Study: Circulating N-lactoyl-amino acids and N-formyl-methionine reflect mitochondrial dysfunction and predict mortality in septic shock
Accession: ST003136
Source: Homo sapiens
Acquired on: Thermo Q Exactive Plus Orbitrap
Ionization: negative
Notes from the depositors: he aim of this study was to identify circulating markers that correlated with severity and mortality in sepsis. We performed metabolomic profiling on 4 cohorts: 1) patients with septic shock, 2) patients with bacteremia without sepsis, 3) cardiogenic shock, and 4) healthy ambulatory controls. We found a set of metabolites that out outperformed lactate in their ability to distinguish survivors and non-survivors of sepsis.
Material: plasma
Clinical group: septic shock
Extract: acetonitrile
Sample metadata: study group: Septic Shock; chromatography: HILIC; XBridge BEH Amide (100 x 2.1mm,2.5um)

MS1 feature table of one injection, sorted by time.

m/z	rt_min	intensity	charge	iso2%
173.004	3.99	2.3e5	-	-
130.957	3.99	1.5e5	-	-
175.001	3.99	9.0e4	-	-
223.040	3.99	7.7e4	-	-
443.157	4.01	1.9e5	-	-
164.039	4.01	1.1e5	-	-
143.021	4.01	3.7e4	-	-
273.108	4.03	5.4e5	2	-
261.008	4.03	1.5e5	-	-
127.001	4.03	7.8e4	-	-
122.033	4.03	3.0e4	-	-
243.018	4.05	7.8e5	-	-
327.652	4.05	6.1e5	-	-
227.104	4.05	4.7e5	-	-
539.250	4.05	3.4e5	1	-
133.051	4.05	2.9e5	-	-
140.913	4.05	1.8e5	-	-
136.052	4.05	3.8e4	-	-
188.056	4.07	8.1e5	-	-
165.019	4.07	6.2e5	-	-
87.045	4.07	5.7e5	-	-
245.114	4.07	4.9e5	-	-
131.035	4.07	4.7e5	-	-
261.041	4.07	3.4e5	-	-
541.266	4.07	2.1e5	-	-
302.110	4.07	1.8e5	-	-
319.000	4.07	1.8e5	-	-
263.038	4.07	1.7e5	-	-
239.060	4.07	1.6e5	-	-
116.051	4.07	1.5e5	-	-
320.997	4.07	1.3e5	-	-
241.057	4.07	1.0e5	-	-
376.959	4.07	8.5e4	-	-
257.035	4.09	6.8e5	-	-
335.116	4.09	6.2e5	-	-
98.949	4.09	3.8e5	-	-
247.063	4.09	3.3e5	-	-
413.093	4.09	2.9e5	-	-
250.073	4.09	2.7e5	-	-
328.660	4.09	2.7e5	-	-
246.075	4.09	2.5e5	-	-
280.084	4.09	2.2e5	-	-
270.976	4.09	2.2e5	-	-
115.921	4.09	2.0e5	-	-
371.105	4.09	1.6e5	-	-
157.123	4.09	1.5e5	-	-
305.009	4.09	1.5e5	-	-
142.910	4.09	1.3e5	-	-
451.137	4.09	1.2e5	-	-
398.105	4.09	6.0e4	-	-
129.019	4.11	7.6e5	-	-
185.076	4.11	7.4e5	-	-
93.039	4.11	7.0e5	-	-
207.058	4.11	6.4e5	-	-
179.056	4.11	6.2e5	-	-
115.020	4.11	5.8e5	-	-
342.066	4.11	5.7e5	-	-
339.056	4.11	5.5e5	-	-
171.027	4.11	5.5e5	-	-
303.012	4.11	4.3e5	-	-
424.151	4.11	4.2e5	-	-
356.070	4.11	3.9e5	-	-
222.031	4.11	3.7e5	-	-
262.987	4.11	3.0e5	-	-
427.161	4.11	2.8e5	-	-
195.066	4.11	2.2e5	-	-
334.119	4.11	2.2e5	-	-
259.005	4.11	2.0e5	-	-
203.039	4.11	1.7e5	-	-
118.066	4.11	1.6e5	-	-
279.989	4.11	1.6e5	-	-
285.146	4.11	1.5e5	-	-
117.034	4.11	1.5e5	-	-
304.034	4.11	1.5e5	-	-
338.060	4.11	1.5e5	-	-
283.012	4.11	1.4e5	-	-
276.085	4.11	1.4e5	-	-
371.093	4.11	1.1e5	-	-
287.990	4.11	1.0e5	-	-
84.009	4.11	9.7e4	-	-
402.124	4.11	9.2e4	-	-
119.050	4.11	8.5e4	-	-
238.055	4.11	8.4e4	-	-
281.085	4.11	8.3e4	-	-
74.024	4.13	6.9e5	-	-
174.037	4.13	5.6e5	-	-
71.014	4.13	5.0e5	-	-
118.031	4.13	4.9e5	-	-
144.045	4.13	4.8e5	-	-
200.048	4.13	3.0e5	-	-
265.036	4.13	2.7e5	-	-
176.002	4.13	2.4e5	-	-
100.946	4.13	1.6e5	-	-
114.024	4.13	1.3e5	-	-
241.039	4.13	1.2e5	-	-
226.019	4.13	1.2e5	-	-
126.017	4.13	1.1e5	-	-
267.033	4.13	1.0e5	-	-
380.954	4.13	9.4e4	-	-
442.141	4.13	8.5e4	-	-
372.113	4.13	7.5e4	-	-
89.029	4.15	8.0e5	-	-
328.152	4.15	6.7e5	-	-
279.099	4.15	5.9e5	-	-
146.061	4.15	5.7e5	-	-
205.078	4.15	4.1e5	-	-
132.868	4.15	3.9e5	-	-
271.626	4.15	3.8e5	2	-
364.128	4.15	3.3e5	-	-
89.030	4.15	3.0e5	-	-
318.113	4.15	2.6e5	-	-
267.109	4.15	2.2e5	-	-
544.259	4.15	2.2e5	-	-
149.993	4.15	2.1e5	-	-
209.067	4.15	1.7e5	-	-
134.865	4.15	1.6e5	-	-
309.086	4.15	1.5e5	-	-
286.022	4.15	1.5e5	-	-
151.990	4.15	9.9e4	-	-
162.056	4.15	9.4e4	-	-
235.045	4.15	8.8e4	-	-
196.082	4.15	8.5e4	-	-
148.980	4.15	6.4e4	-	-
202.068	4.17	3.7e5	-	-
627.375	4.17	3.4e5	1	-
359.081	4.17	3.3e5	-	-
273.986	4.17	3.2e5	-	-
589.303	4.17	2.8e5	-	-
215.073	4.17	2.3e5	-	-
217.080	4.17	2.2e5	-	-
103.006	4.17	2.0e5	-	-
103.075	4.17	2.0e5	-	-
122.025	4.17	1.4e5	-	-
215.054	4.17	1.3e5	-	-
256.236	4.17	1.3e5	-	-
202.072	4.17	1.2e5	-	-
291.000	4.17	1.2e5	-	-
288.986	4.18	3.8e5	-	-
291.996	4.18	3.6e5	-	-
185.043	4.18	1.9e5	-	-
167.932	4.18	1.3e5	-	-
280.071	4.20	7.6e5	1	31
244.094	4.20	5.9e5	-	-
221.006	4.20	4.5e5	-	-
154.062	4.20	3.5e5	-	-
99.020	4.20	1.6e5	-	-
131.071	4.20	1.1e5	-	-
278.965	4.20	8.7e4	-	-
427.218	4.20	8.6e4	-	-
173.057	4.22	4.4e5	-	-
99.009	4.22	3.6e5	-	-
119.947	4.22	3.2e5	-	-
131.084	4.22	2.9e5	-	-
290.068	4.22	2.7e5	-	-
287.058	4.22	2.7e5	-	-
174.017	4.22	2.6e5	-	-
383.192	4.22	2.2e5	-	-
293.014	4.22	1.6e5	-	-
294.156	4.22	1.1e5	-	-
146.966	4.22	1.1e5	-	-
293.176	4.22	1.0e5	-	-
590.307	4.22	8.8e4	-	-
118.918	4.22	8.4e4	-	-
113.061	4.22	7.0e4	-	-
137.892	4.22	6.9e4	-	-
102.038	4.22	6.8e4	-	-
286.772	4.22	6.3e4	-	-
275.036	4.22	5.3e4	-	-
236.079	4.22	4.6e4	-	-
208.935	4.24	6.3e5	-	-
212.091	4.24	5.2e5	-	-
185.022	4.24	3.7e5	-	-
158.082	4.24	3.6e5	-	-
116.072	4.24	3.5e5	-	-
339.166	4.24	3.1e5	-	-
210.932	4.24	2.5e5	-	-
223.097	4.24	2.4e5	-	-
304.097	4.24	2.0e5	-	-
330.919	4.24	1.9e5	-	-
98.967	4.24	1.8e5	-	-
190.072	4.24	1.8e5	-	-
187.019	4.24	1.3e5	-	-
332.916	4.24	1.1e5	-	-
250.982	4.24	1.1e5	-	-
186.077	4.24	1.1e5	-	-
312.909	4.24	1.1e5	-	-
326.760	4.24	9.6e4	-	-
259.155	4.24	9.1e4	-	-
229.048	4.24	9.0e4	-	-
272.795	4.24	9.0e4	-	-
328.757	4.24	8.6e4	-	-
195.906	4.24	7.2e4	-	-
282.778	4.24	7.0e4	-	-
127.040	4.24	6.5e4	-	-
180.041	4.24	6.5e4	-	-
125.036	4.24	6.5e4	-	-
209.934	4.24	6.2e4	-	-
253.019	4.24	5.7e4	-	-
314.907	4.24	5.2e4	-	-
330.754	4.24	4.7e4	-	-
257.819	4.26	7.2e5	-	-
255.822	4.26	6.9e5	-	-
132.868	4.26	4.6e5	-	-
131.084	4.26	4.2e5	-	-
259.816	4.26	2.7e5	-	-
290.929	4.26	2.5e5	-	-
295.140	4.26	2.2e5	-	-
296.074	4.26	2.2e5	-	-
134.865	4.26	2.2e5	-	-
317.039	4.26	1.7e5	-	-
214.058	4.26	1.4e5	-	-
253.050	4.26	1.2e5	-	-
170.080	4.26	1.1e5	-	-
182.049	4.26	9.9e4	-	-
219.087	4.26	9.2e4	-	-
495.198	4.26	8.3e4	-	-
610.360	4.26	6.8e4	-	-
539.250	4.26	5.9e4	-	-
231.045	4.26	4.5e4	-	-
541.265	4.28	7.5e5	1	7
233.078	4.28	6.5e5	1	-
143.046	4.28	4.0e5	-	-
91.051	4.28	3.9e5	-	-
304.123	4.28	1.6e5	-	-
280.097	4.28	9.7e4	-	-
172.958	4.28	7.6e4	-	-
115.051	4.28	6.0e4	-	-
155.866	4.28	5.7e4	-	-
193.816	4.30	5.4e5	-	-
253.108	4.30	2.9e5	1	-
306.058	4.30	2.8e5	-	-
177.845	4.30	1.8e5	-	-
103.015	4.30	1.5e5	-	-
179.842	4.30	1.3e5	-	-
244.060	4.30	1.1e5	-	-
279.039	4.30	1.1e5	-	-
271.155	4.30	7.7e4	-	-
396.953	4.30	6.0e4	-	-
360.977	4.30	5.3e4	-	-
394.956	4.30	5.2e4	-	-
153.031	4.32	7.9e5	1	-
301.021	4.32	4.8e5	1	32
327.024	4.32	3.7e5	-	-
294.113	4.32	3.3e5	2	-
251.114	4.32	2.0e5	-	-
487.132	4.32	1.9e5	-	-
237.065	4.32	1.7e5	-	-
329.021	4.32	1.0e5	-	-
589.233	4.32	8.5e4	-	-
265.044	4.32	8.1e4	-	-
358.980	4.32	6.6e4	-	-
183.041	4.32	5.7e4	-	-
490.177	4.34	7.9e5	1	-
427.085	4.34	4.0e5	-	-
298.933	4.34	2.1e5	-	-
242.972	4.34	2.0e5	-	-
384.080	4.34	1.6e5	-	-
449.068	4.34	1.0e5	-	-
356.892	4.34	1.0e5	-	-
348.102	4.34	5.2e4	-	-
99.958	4.34	4.0e4	-	-
243.073	4.34	3.7e4	-	-
335.649	4.34	3.0e4	-	-
140.010	4.36	7.8e5	-	-
240.975	4.36	6.3e5	-	-
139.026	4.36	4.3e5	-	-
256.077	4.36	3.4e5	-	-
389.022	4.36	3.3e5	-	-
96.021	4.36	2.9e5	-	-
184.013	4.36	2.7e5	-	-
97.005	4.36	2.5e5	-	-
527.213	4.36	2.5e5	1	-
367.039	4.36	2.1e5	-	-
244.083	4.36	1.6e5	-	-
322.077	4.36	1.5e5	-	-
300.930	4.36	1.4e5	-	-
281.099	4.36	1.3e5	-	-
446.980	4.36	1.1e5	-	-
309.669	4.36	7.0e4	-	-
370.067	4.36	5.9e4	-	-
302.065	4.36	5.6e4	-	-
300.952	4.36	5.2e4	-	-
279.233	4.36	5.1e4	-	-
348.086	4.36	5.0e4	-	-
504.939	4.36	4.5e4	-	-
122.000	4.36	4.3e4	-	-
204.998	4.36	3.5e4	-	-
316.904	4.36	2.8e4	-	-
613.359	4.38	6.3e5	1	8
85.005	4.38	6.0e5	-	-
146.046	4.38	5.7e5	-	-
217.053	4.38	3.2e5	-	-
220.063	4.38	3.1e5	-	-
207.087	4.38	1.3e5	-	-
135.971	4.38	4.5e4	-	-
671.319	4.38	4.2e4	-	-
244.094	4.40	6.3e5	1	-
144.030	4.40	3.0e5	-	-
154.062	4.40	2.9e5	-	-
280.071	4.40	2.4e5	-	-
128.072	4.40	2.2e5	-	-
252.065	4.40	2.2e5	-	-
247.063	4.40	1.9e5	-	-
376.200	4.40	1.2e5	2	-
282.068	4.40	8.8e4	-	-
261.029	4.40	8.4e4	-	-
300.040	4.40	8.0e4	-	-
219.066	4.40	6.9e4	-	-
277.074	4.40	6.5e4	-	-
254.062	4.40	6.5e4	-	-
267.994	4.40	6.4e4	-	-
318.997	4.40	6.0e4	-	-
199.805	4.42	6.4e5	-	-
194.906	4.42	3.7e5	-	-
176.994	4.42	1.8e5	-	-
152.058	4.42	1.0e5	-	-
223.009	4.42	9.9e4	-	-
358.889	4.42	9.7e4	-	-
178.991	4.42	7.3e4	-	-
416.848	4.42	6.3e4	-	-
767.350	4.42	5.7e4	-	-
235.072	4.42	5.5e4	-	-
156.067	4.42	5.5e4	-	-
269.140	4.42	4.9e4	-	-
252.979	4.42	4.7e4	-	-
277.119	4.42	3.4e4	-	-
289.070	4.42	3.2e4	-	-
208.935	4.44	5.4e5	-	-
212.091	4.44	3.7e5	-	-
74.025	4.44	2.9e5	-	-
233.026	4.44	2.6e5	-	-
210.932	4.44	2.4e5	-	-
229.119	4.44	2.3e5	-	-
195.064	4.44	2.1e5	-	-
124.002	4.44	2.0e5	-	-
172.062	4.44	1.5e5	-	-
268.801	4.44	1.4e5	-	-
188.046	4.44	1.2e5	-	-
220.029	4.44	1.1e5	-	-
219.078	4.44	1.1e5	-	-
235.023	4.44	1.1e5	-	-
309.086	4.44	9.0e4	-	-
157.037	4.44	8.5e4	-	-
414.171	4.44	8.5e4	-	-
267.124	4.44	8.4e4	-	-
250.981	4.44	8.4e4	-	-
255.035	4.44	7.5e4	-	-
249.113	4.44	7.5e4	-	-
267.075	4.44	6.4e4	-	-
209.934	4.44	5.5e4	-	-
174.077	4.44	5.1e4	-	-
138.019	4.44	4.7e4	-	-
136.991	4.44	3.7e4	-	-
142.910	4.44	3.5e4	-	-
114.031	4.44	3.4e4	-	-
231.099	4.46	3.9e5	1	-
181.037	4.46	2.0e5	-	-
257.140	4.46	1.8e5	-	-
119.947	4.46	1.8e5	-	-
146.966	4.46	1.4e5	-	-
74.962	4.46	1.1e5	-	-
146.082	4.46	6.9e4	-	-
92.064	4.46	5.5e4	-	-
119.078	4.46	4.7e4	-	-
272.883	4.46	3.5e4	-	-
116.018	4.46	3.2e4	-	-
152.996	4.48	2.1e5	-	-
218.020	4.48	2.1e5	-	-
227.129	4.48	1.3e5	-	-
336.061	4.48	8.0e4	-	-
222.937	4.48	3.8e4	-	-
274.880	4.48	3.4e4	-	-
134.918	4.48	3.0e4	-	-
174.041	4.48	2.9e4	-	-
304.044	4.50	1.3e5	-	-
122.025	4.50	9.3e4	-	-
300.084	4.50	5.1e4	-	-
250.987	4.50	4.5e4	-	-
234.887	4.50	3.5e4	-	-
256.934	4.50	3.2e4	-	-
144.067	4.52	7.7e5	-	-
85.005	4.52	6.7e5	-	-
260.024	4.52	5.1e5	-	-
283.078	4.52	4.5e5	1	-
116.973	4.52	3.7e5	-	-
233.057	4.52	3.0e5	1	-
137.036	4.52	2.7e5	-	-
133.051	4.52	2.5e5	-	-
311.116	4.52	2.2e5	-	-
282.006	4.52	2.0e5	-	-
249.079	4.52	1.1e5	-	-
381.152	4.52	1.1e5	-	-
211.082	4.52	1.0e5	-	-
252.089	4.52	9.9e4	-	-
220.083	4.52	8.9e4	-	-
223.050	4.52	8.0e4	-	-
309.100	4.52	7.1e4	-	-
264.086	4.52	5.7e4	-	-
93.046	4.52	5.3e4	-	-
339.964	4.52	5.1e4	-	-
